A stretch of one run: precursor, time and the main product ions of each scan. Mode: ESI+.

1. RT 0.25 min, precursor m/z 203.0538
116.0169 97
118.9259 67
129.9406 79
144.9176 69
147.9500 69
151.1936 67
151.9702 63
159.9052 70
168.1609 78
173.9533 82
183.8819 84
183.9007 79
193.9391 100
198.8351 64

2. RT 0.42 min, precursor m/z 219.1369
107.0501 32
132.0461 35
132.0996 45
162.0706 34
171.9847 38
173.1313 100
174.9518 34
175.0624 38
176.1190 39
179.0371 38
201.0051 35
215.0188 33
217.1044 91
217.1580 56

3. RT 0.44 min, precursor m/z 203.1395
130.0731 69
131.0031 23
132.1004 96
152.9302 40
157.1353 100
158.1397 43
172.0421 70
175.1414 42
175.9034 28
183.0079 44
201.1405 55
201.1603 35
201.1857 49
203.1373 100

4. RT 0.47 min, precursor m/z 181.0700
103.8882 22
108.0055 23
119.0825 29
133.0611 43
134.9478 29
134.9987 44
136.0761 40
137.0319 35
141.9655 33
143.9309 28
161.0535 32
165.0073 31
165.0525 42
181.0727 100

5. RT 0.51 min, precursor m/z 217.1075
120.0815 45
130.9347 38
131.0873 35
133.0496 41
137.0553 19
169.9445 26
176.1119 20
199.1049 34
200.0777 36
201.1235 45
209.1038 31
215.1354 36
215.2522 39
217.1075 100

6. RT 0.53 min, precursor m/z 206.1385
97.0570 58
118.0641 58
127.1077 65
128.9836 62
142.0225 18
163.1288 50
171.0385 57
175.1124 100
187.1040 83
188.0061 40
188.1317 77
189.1020 95

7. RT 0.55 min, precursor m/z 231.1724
116.0653 34
118.0835 29
131.1102 28
136.0483 42
153.0952 37
159.9720 35
177.0640 30
185.1358 37
187.1503 28
187.9789 30
229.1020 29
229.1514 66
229.2102 56
231.1711 100

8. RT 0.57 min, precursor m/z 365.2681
106.0435 93
150.0814 79
150.1009 59
151.1095 80
170.2041 98
180.0130 75
191.0363 87
216.0209 66
228.9954 66
229.0767 68
300.8846 68
309.2232 68
341.1062 100
349.1958 91

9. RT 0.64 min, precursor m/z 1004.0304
294.1089 47
590.3582 33
815.2228 43
817.8217 29
825.9691 35
831.4863 47
858.9042 36
882.9662 37
883.3743 26
904.3958 47
910.6068 31
943.9856 100
944.8417 27
944.9839 50

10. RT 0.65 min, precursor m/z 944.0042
243.0487 56
252.0506 100
361.1899 58
395.7669 49
410.1321 46
465.8612 63
507.0912 61
534.9534 68
605.8834 47
631.9943 75
634.8945 58
657.8698 51
716.8257 86
902.7972 46

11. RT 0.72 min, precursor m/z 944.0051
340.9225 100
348.1776 70
368.8288 72
668.4845 78
722.8923 38
757.7567 70
777.8291 60
779.4284 70
849.9222 64

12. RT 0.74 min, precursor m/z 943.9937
133.0911 37
205.0972 70
240.0673 26
262.1760 26
494.8337 54
538.8277 31
603.8237 28
657.9678 29
700.9414 39
739.9758 38
814.8536 28
833.9904 14
856.1361 26
943.9982 100

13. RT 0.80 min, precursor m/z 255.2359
112.0279 100
139.1062 69
152.0577 98
166.0880 57
173.9686 64
178.0903 62
197.0519 69
208.7960 83
219.2108 90
222.1803 79
235.9682 57
237.0364 66
237.2256 71
239.1491 64

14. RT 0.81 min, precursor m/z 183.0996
77.1015 23
97.9719 20
109.0629 27
112.0278 29
136.0715 20
136.9900 20
139.0686 19
140.9572 23
141.9588 22
159.9718 42
164.1011 25
165.9572 24
166.0546 20
183.0966 100

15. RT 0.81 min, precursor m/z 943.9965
107.8856 20
177.0215 19
427.1275 19
582.9584 19
637.4697 33
708.0452 20
732.3936 26
743.0368 30
767.4396 25
776.5080 29
819.8083 25
849.6373 33
930.7990 28
943.9997 100

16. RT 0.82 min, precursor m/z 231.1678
98.9720 26
109.9834 23
110.9750 34
178.1168 38
179.0609 29
183.1130 41
187.9787 27
189.0635 32
192.9801 45
211.0103 26
229.1128 40
229.1528 100
229.2221 36
231.1640 30

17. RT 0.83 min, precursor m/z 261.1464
131.0052 100
132.0963 62
161.9792 74
168.9729 59
174.9911 87
195.0121 58
200.9484 68
215.1324 68
223.0413 68
225.0759 74
239.1428 63
241.1382 63
259.0208 65
259.2450 59

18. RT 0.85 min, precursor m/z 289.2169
131.0007 71
140.1149 91
142.1244 84
144.1076 51
161.0535 100
179.0614 73
180.9941 96
197.0182 87
227.0658 93
245.0665 85
267.9819 62
271.1186 47
271.2006 78
273.2199 65

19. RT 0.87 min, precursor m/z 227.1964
111.9963 60
121.0298 56
144.1316 62
149.0979 57
149.8620 57
152.1510 63
154.9896 56
167.0358 53
167.0704 73
168.0817 65
183.1133 100
199.0124 71
201.0022 58
209.1556 53

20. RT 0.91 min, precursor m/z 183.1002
125.0652 14
125.9793 13
128.9790 12
131.0053 11
141.9567 16
142.9608 12
143.9907 12
144.9858 11
153.0508 13
165.9982 13
166.0572 17
167.0152 13
181.0719 12
183.0983 100

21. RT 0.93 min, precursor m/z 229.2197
107.0828 82
113.9624 70
118.0879 89
128.9543 70
147.9896 100
167.1774 86
172.0317 93
183.0753 70
187.9189 73
195.0615 75
205.0573 77
209.1528 82
213.0913 86
227.1321 84

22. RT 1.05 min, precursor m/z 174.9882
110.0097 45
113.0159 39
114.1017 44
116.0723 44
120.1034 43
129.1170 53
137.0553 47
156.0992 47
158.0007 53
158.0922 48
158.1171 100
159.0771 53
159.9619 48
173.0736 72

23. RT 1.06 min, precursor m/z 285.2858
106.0476 65
126.1023 100
147.0661 57
163.0398 52
165.0612 91
226.1194 42
228.0207 57
239.0354 65
240.1505 70
241.0056 59
242.9373 57
247.0710 78
271.1812 71
283.2685 42

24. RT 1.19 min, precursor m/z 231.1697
116.0721 59
118.0834 48
121.0648 45
130.1251 52
139.0028 49
155.1208 49
172.0628 64
183.1062 68
184.1132 45
188.0223 46
189.9511 48
229.0853 63
229.1139 100
231.1687 85

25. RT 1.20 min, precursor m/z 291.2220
98.0593 24
102.0897 20
117.1101 25
123.0590 32
131.1100 20
142.1241 49
160.1337 100
183.1100 25
196.1002 21
196.9846 24
201.9879 26
229.0101 24
231.0718 25
273.2159 37

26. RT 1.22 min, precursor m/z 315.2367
112.0236 100
154.9078 57
176.9976 23
221.0337 60
222.0349 85
224.9953 78
255.0993 53
256.7899 100
289.1483 8

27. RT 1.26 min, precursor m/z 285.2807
191.0666 60
225.1180 100
227.0031 58
237.2234 56
242.0138 60
242.1036 63
243.2383 60
244.9935 45
247.2368 48
251.1260 70
254.0580 47
265.1100 66
267.0806 74
283.1312 52

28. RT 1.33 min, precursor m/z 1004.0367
376.9991 35
627.8989 29
711.0142 42
719.0978 22
753.9920 28
769.9948 25
844.3901 28
896.1130 22
924.3260 27
934.3790 42
937.9656 31
943.9847 100
944.1378 36
945.0239 23

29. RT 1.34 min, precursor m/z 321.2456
127.0359 72
165.9111 72
168.0714 67
188.1207 100
223.0444 81
253.8264 70
261.0556 72
277.2481 22
278.2431 56
283.1042 56
319.1850 67
319.2241 98

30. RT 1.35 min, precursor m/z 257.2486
101.0578 57
115.0774 90
132.0987 47
135.1174 100
143.1060 51
156.9706 58
159.0218 70
175.1044 54
181.0853 91
196.9932 57
209.1440 76
214.1411 55
215.2113 50
219.2028 58

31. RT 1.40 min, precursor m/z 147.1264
99.0476 78
106.0210 36
116.0488 78
120.1100 100
129.1148 66
130.0051 59
132.0028 66

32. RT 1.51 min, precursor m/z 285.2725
111.0736 37
133.9879 32
180.0611 39
209.9854 36
216.1964 31
222.1211 30
223.1515 33
225.1030 30
240.0302 31
249.2466 32
257.2368 33
269.2902 36
283.1579 39
285.2757 100

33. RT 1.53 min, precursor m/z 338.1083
151.0020 98
157.0506 52
244.0647 20
277.1357 34
278.9941 100
279.2535 70
294.0032 54
305.2050 78
319.2733 74
320.1353 70
321.2080 70
336.3157 82
338.1101 74

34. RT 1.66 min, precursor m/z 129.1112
110.0085 100
110.9750 94
110.9897 28
112.9545 85
127.0426 60

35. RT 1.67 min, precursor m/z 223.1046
121.0583 79
161.0990 54
163.1058 68
179.1062 68
182.9755 36
183.0976 100
193.1297 41
205.0343 48
205.0771 44
206.0358 40
206.0615 22
207.0340 57
207.0569 49
207.1399 73

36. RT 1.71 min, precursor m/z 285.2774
152.0505 93
179.0318 71
193.9937 80
204.1919 73
206.7593 73
220.0645 86
221.0369 73
225.1031 89
225.2404 100
237.0059 70
244.2263 73
251.0850 79
266.2532 80
283.1637 84

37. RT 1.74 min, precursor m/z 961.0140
223.0923 84
613.9402 69
685.8807 82
736.9207 78
742.8049 95
818.4258 84
854.6525 78
864.2383 84
864.9990 100
874.8250 71
882.6713 73
947.2788 87
958.0123 84
958.9833 84

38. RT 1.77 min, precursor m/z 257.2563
112.1164 72
194.1185 90
196.1033 100
197.0883 73
215.1998 72
215.9186 78
219.2085 73
223.0446 85
226.1404 85
227.0901 80
237.0703 100
237.2266 73
239.1616 75
255.1187 78

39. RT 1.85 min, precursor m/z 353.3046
218.1673 28
295.0617 40
296.2252 43
309.0517 38
310.9544 12
311.1580 30
319.9392 42
326.9184 42
343.6729 56
351.1696 44
351.2162 44
351.2890 100

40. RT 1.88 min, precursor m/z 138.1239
96.0206 52
97.9610 60
104.0263 18
110.9750 39
114.9686 70
117.9862 41
121.0386 100
122.0303 47

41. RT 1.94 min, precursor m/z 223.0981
98.9681 69
102.9815 24
113.0349 29
137.0203 42
175.0281 76
182.9568 76
183.9622 67
195.1262 100
197.0072 53
204.9261 80
215.8629 13

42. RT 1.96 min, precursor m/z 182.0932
89.9683 40
101.0158 39
104.0466 39
113.9657 34
123.0768 12
125.0587 82
130.9939 43
141.9572 100
164.8285 6
164.9666 41
165.0903 46
166.0932 50

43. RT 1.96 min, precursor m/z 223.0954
113.9870 14
131.0040 20
159.9695 21
177.1647 17
182.9595 14
182.9784 20
183.1319 17
195.1291 16
198.2495 15
200.9882 14
207.0657 14
207.1487 14
221.0754 18
223.0943 100

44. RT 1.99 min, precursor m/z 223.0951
89.0909 12
111.9795 12
113.9658 12
137.0974 15
141.9600 14
161.0310 12
180.9864 12
184.0515 13
184.0812 16
194.0714 12
198.9648 13
203.1468 20
207.1373 15
223.0931 100

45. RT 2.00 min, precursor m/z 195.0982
128.9837 60
153.9584 48
172.9989 90
174.9914 69
176.0751 78
176.9370 57
179.1091 100
192.9793 64
193.1576 65

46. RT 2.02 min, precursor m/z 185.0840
96.0265 58
114.9537 38
117.0672 38
123.0769 36
125.0586 40
141.9562 100
145.1010 45
153.0540 49
155.0344 50
156.1117 52
165.0921 37
167.0797 41
183.0700 38
183.0961 67

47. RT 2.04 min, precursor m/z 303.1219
122.0372 14
137.0592 100
147.0276 14
153.0658 12
176.1200 14
181.0587 12
187.1096 12
200.8501 11
214.1007 14
231.0571 10
233.9156 11
243.0957 25
251.2492 12
301.2302 11

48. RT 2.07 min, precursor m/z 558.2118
149.1006 46
229.0017 48
283.1567 43
337.1120 57
345.0398 48
359.0531 37
369.1122 100
371.0570 47
426.2321 55
437.1066 47
469.1497 39
497.6537 44
512.9666 37
534.9822 40

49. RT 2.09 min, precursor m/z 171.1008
93.0313 23
110.9752 23
111.0275 11
116.0466 24
126.0308 38
131.0145 37
151.0362 26
151.9965 30
155.0640 22
171.0976 100

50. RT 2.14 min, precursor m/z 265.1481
95.0578 100
120.0794 63
131.0009 65
136.9296 83
161.2103 33
166.0856 100
168.9576 70
173.1324 61
209.1960 50
217.9999 68
221.0394 52
249.1180 76
249.1494 67
263.0855 37

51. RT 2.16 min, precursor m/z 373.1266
107.0481 53
120.0794 35
147.0711 47
185.0762 52
197.1275 40
206.0275 43
227.1801 58
249.1180 35
263.9837 34
297.0515 57
299.0477 37
338.2236 49
371.1105 44
373.1274 100

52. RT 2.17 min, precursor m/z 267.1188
131.0862 56
176.9953 37
198.0591 38
209.0781 41
210.0432 47
211.1985 41
218.0822 44
219.0973 38
221.0251 42
222.0500 48
229.0799 60
259.0564 49
265.1508 100
267.1224 68

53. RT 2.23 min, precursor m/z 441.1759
115.0518 23
122.0655 26
129.1010 21
185.0408 20
257.1315 25
267.1195 20
281.1288 24
285.0364 22
356.1736 21
370.0567 24
382.0354 19
384.1817 20
403.2495 21
441.1698 100

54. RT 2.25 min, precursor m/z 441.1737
123.0438 22
129.1058 16
165.0562 20
185.0329 19
205.0146 15
251.1104 16
270.9913 18
328.2081 16
384.2054 19
388.8537 30
436.9025 17
438.1930 22
439.1552 17
441.1712 100

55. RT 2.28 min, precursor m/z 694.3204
185.0924 55
283.1481 44
307.0505 45
326.0772 63
357.0006 44
370.1144 53
373.1161 55
374.1416 44
385.1579 62
413.1490 47
606.5950 43
631.3102 46
680.7874 47
694.3106 100

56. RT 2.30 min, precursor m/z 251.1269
103.0846 11
135.0844 15
136.0716 13
173.1376 13
185.1438 15
188.0690 14
197.0771 14
207.9199 12
210.0546 15
212.9809 13
229.0690 19
230.0779 17
249.1242 12
251.1244 100

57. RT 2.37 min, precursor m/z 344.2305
110.0379 26
133.0833 35
149.0155 20
154.0547 20
163.0704 37
177.1091 40
211.0771 21
214.1152 21
215.1006 22
283.1540 23
323.9997 22
325.1758 24
327.2016 100
328.2021 54

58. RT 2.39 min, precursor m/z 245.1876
97.0590 65
132.1036 58
138.1035 62
144.0959 74
159.0373 53
165.1302 60
169.1232 65
181.9837 55
197.1293 100
211.1358 86
213.0767 72
228.1319 56
229.1441 68
243.1367 55

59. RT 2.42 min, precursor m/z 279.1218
119.0826 37
132.1033 43
143.9430 54
149.0251 51
181.0854 34
183.0618 44
221.1191 48
225.1419 36
231.0751 44
231.9563 39
243.1203 93
259.0883 42
265.1586 38
279.1197 100

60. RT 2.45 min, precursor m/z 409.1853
106.0271 12
177.0561 15
196.1005 12
209.0780 13
225.0523 13
228.9141 12
231.0267 12
250.1273 13
278.1138 16
314.7209 17
338.2125 12
355.0366 14
387.6693 14
409.1799 100

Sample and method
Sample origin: Homo sapiens
Instrument: maXis
Preparation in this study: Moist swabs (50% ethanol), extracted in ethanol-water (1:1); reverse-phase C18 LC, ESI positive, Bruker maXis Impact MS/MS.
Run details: method: electrospray ionization (positive), C18 reverse phase, maXis Impact; clinical group: healthy; extract: ethanol-water (1:1); material: skin swab
Title: 3D molecular analysis of skin surface -man -Woman. MS/MS Data
